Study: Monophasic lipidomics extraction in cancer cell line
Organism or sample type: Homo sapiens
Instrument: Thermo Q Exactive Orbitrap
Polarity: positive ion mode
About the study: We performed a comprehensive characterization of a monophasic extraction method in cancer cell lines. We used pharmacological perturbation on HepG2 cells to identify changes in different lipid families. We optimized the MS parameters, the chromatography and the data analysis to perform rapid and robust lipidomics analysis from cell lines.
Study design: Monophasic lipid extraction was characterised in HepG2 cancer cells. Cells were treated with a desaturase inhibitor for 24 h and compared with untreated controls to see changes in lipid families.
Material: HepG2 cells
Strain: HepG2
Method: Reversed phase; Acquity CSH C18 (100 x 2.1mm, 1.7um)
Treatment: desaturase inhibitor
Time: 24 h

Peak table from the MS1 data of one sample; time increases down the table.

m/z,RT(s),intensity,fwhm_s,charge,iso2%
526.432,125,4.7e5,234,-,-
600.469,125,3.7e5,10,1,-
316.321,126,2.6e5,7,1,-
523.246,126,2.9e5,8,1,-
529.328,126,2.9e5,8,-,-
485.290,127,1.3e6,8,1,6
482.406,127,5.0e5,237,1,-
556.442,127,4.2e5,10,1,-
502.317,127,1.7e6,8,1,-
572.395,127,1.2e6,8,1,9
598.349,127,2.4e5,8,1,-
502.291,128,8.3e5,8,1,5
586.411,128,3.7e5,8,1,-
530.348,128,3.5e5,8,1,-
480.344,128,1.6e6,7,1,5
622.250,128,2.3e5,8,1,-
518.265,128,2.1e5,8,1,-
583.325,129,1.2e6,7,1,-
623.317,129,4.4e5,8,1,-
601.335,130,1.0e6,7,1,6
512.416,130,4.9e5,10,1,-
468.390,131,5.1e5,10,1,-
438.379,131,4.6e5,267,1,-
538.351,131,2.5e5,8,1,-
394.353,132,2.8e5,27,-,-
579.390,132,2.8e5,9,1,-
424.364,134,4.8e5,11,-,-
526.315,135,1.2e6,8,1,5
336.326,135,2.2e5,9,-,-
414.358,135,2.5e5,17,-,-
548.372,137,5.0e5,12,1,7
510.356,138,2.2e6,8,1,-
251.186,138,2.8e5,342,-,-
506.362,138,2.8e5,14,1,-
529.358,138,4.4e5,8,1,-
352.321,140,3.7e5,10,1,-
493.377,143,4.0e5,7,1,-
468.309,146,6.0e5,7,1,5
1049.077,146,2.2e5,80,-,-
536.372,147,4.1e5,10,1,7
